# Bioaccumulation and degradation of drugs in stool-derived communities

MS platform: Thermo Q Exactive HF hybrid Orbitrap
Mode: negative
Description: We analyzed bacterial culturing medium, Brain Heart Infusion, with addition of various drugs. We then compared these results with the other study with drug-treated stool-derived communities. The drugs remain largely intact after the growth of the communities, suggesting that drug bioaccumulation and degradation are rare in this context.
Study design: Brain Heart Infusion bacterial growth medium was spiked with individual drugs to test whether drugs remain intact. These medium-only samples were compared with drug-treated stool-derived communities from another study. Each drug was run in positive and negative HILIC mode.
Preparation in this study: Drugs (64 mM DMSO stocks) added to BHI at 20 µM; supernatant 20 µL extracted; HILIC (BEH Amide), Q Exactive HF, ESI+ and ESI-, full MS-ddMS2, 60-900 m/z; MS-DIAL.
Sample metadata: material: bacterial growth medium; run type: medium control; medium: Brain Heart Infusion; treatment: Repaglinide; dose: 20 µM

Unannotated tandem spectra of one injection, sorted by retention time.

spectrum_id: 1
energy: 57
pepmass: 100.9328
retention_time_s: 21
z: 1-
mz: [54.0761,75.9995,88.9933]
intensity: [96.02,93.58,100.00]

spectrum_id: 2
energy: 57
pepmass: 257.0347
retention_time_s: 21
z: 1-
mz: [52.9993,79.9564,80.9439,257.0346]
intensity: [2.23,100.00,2.99,20.65]

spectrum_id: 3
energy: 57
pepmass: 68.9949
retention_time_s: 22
mz: [57.6806,59.8203,62.5111,64.1141,68.9948]
intensity: [3.83,4.45,4.04,4.26,100.00]

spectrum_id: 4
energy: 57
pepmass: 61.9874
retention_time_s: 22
mz: [61.9874]
intensity: [100.00]

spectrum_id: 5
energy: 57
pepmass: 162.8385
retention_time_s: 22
mz: [68.0775,92.9949,118.9923,162.8387]
intensity: [4.80,7.50,7.16,100.00]

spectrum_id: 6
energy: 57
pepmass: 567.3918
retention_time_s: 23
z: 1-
mz: [66.0523,83.0676,84.0064,85.1111,516.8479]
intensity: [87.40,79.39,100.00,76.03,87.11]

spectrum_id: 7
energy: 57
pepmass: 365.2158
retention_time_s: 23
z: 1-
mz: [115.9218,117.0600,148.0524,179.0163,180.0420,365.2179]
intensity: [10.22,10.09,83.06,11.55,100.00,24.71]

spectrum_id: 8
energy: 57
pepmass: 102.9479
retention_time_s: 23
mz: [58.6876,69.1932]
intensity: [89.21,100.00]

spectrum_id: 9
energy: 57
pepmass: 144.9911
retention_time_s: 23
mz: [55.8065,66.8445,72.8526,77.2680,84.0048,85.9290,115.9194]
intensity: [59.96,59.38,57.23,62.11,67.92,64.70,100.00]

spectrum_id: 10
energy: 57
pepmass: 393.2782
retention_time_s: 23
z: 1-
mz: [52.0596,274.8698,278.0321,320.0388]
intensity: [80.03,88.72,83.64,100.00]

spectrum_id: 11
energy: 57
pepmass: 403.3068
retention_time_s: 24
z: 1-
mz: [54.6676,65.6643,67.2322,67.3210,73.4857,111.7262,112.8095,125.3288,202.2971,206.7545,234.9385,253.6586,302.5673]
intensity: [36.82,51.56,36.67,51.12,51.42,48.02,43.65,57.67,44.58,100.00,50.54,45.00,71.09]

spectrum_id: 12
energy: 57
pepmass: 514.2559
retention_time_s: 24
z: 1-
mz: [61.9875,103.0379,116.8844,122.1157]
intensity: [100.00,13.82,12.77,14.45]

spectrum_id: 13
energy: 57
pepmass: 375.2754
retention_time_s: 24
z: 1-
mz: [58.0457,72.8842,104.9200,130.9183,133.0779,142.1337,164.9565,233.8280,239.2805]
intensity: [100.00,86.47,81.79,82.23,72.17,77.69,84.67,73.88,77.20]

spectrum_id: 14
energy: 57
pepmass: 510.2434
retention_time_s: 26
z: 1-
mz: [57.9747,65.2780,71.0037,76.4145,123.7326,134.7766,145.3227,257.0770]
intensity: [100.00,15.11,16.11,21.70,18.73,17.72,15.33,21.75]

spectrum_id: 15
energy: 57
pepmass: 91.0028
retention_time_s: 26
mz: [67.2394,78.1076]
intensity: [97.07,100.00]

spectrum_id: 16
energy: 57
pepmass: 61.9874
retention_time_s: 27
mz: [61.9874]
intensity: [100.00]

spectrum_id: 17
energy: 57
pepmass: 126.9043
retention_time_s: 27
mz: [63.9615,79.9565,80.9643,126.9042]
intensity: [5.26,100.00,51.66,37.70]

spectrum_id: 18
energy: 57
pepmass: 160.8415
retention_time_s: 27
mz: [62.9524,71.9900,79.9564,81.9520,116.9277,160.8415]
intensity: [1.79,1.62,3.86,3.74,4.65,100.00]

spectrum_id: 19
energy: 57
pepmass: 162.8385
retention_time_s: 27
mz: [92.9946,119.0500,162.8385]
intensity: [1.55,1.81,100.00]

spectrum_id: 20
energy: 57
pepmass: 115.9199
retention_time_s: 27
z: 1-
mz: [64.0411,99.9248,109.0635,115.9199]
intensity: [4.42,84.38,4.34,100.00]

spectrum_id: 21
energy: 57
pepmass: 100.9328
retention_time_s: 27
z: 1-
mz: [65.9269,100.9329]
intensity: [24.91,100.00]

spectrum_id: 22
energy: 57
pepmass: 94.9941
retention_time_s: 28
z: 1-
mz: [50.5893,59.4228,75.7469,76.9687,94.9940]
intensity: [7.98,9.64,7.90,17.14,100.00]

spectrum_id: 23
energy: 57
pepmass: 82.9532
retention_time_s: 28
mz: [66.9583,82.9533]
intensity: [12.39,100.00]

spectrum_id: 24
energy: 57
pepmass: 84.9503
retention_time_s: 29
mz: [68.9554,77.9257,84.9503]
intensity: [10.95,1.42,100.00]

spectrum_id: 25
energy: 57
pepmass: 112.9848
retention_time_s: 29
mz: [68.9948,112.9846]
intensity: [100.00,5.24]

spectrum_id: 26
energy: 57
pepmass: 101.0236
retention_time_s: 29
mz: [57.0337,101.0238]
intensity: [46.42,100.00]

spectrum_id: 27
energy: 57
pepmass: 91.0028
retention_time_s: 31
mz: [51.7548,74.8991]
intensity: [90.82,100.00]

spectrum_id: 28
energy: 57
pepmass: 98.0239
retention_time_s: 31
mz: [55.0239,58.3379,71.7329,98.0239]
intensity: [19.29,17.76,15.94,100.00]

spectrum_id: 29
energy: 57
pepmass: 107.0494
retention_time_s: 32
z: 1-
mz: [70.0032,107.0494]
intensity: [1.30,100.00]

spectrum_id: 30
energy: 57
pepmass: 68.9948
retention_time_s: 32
mz: [61.1358,62.6133,66.1464,66.3629,68.9948]
intensity: [2.53,2.85,2.67,2.79,100.00]
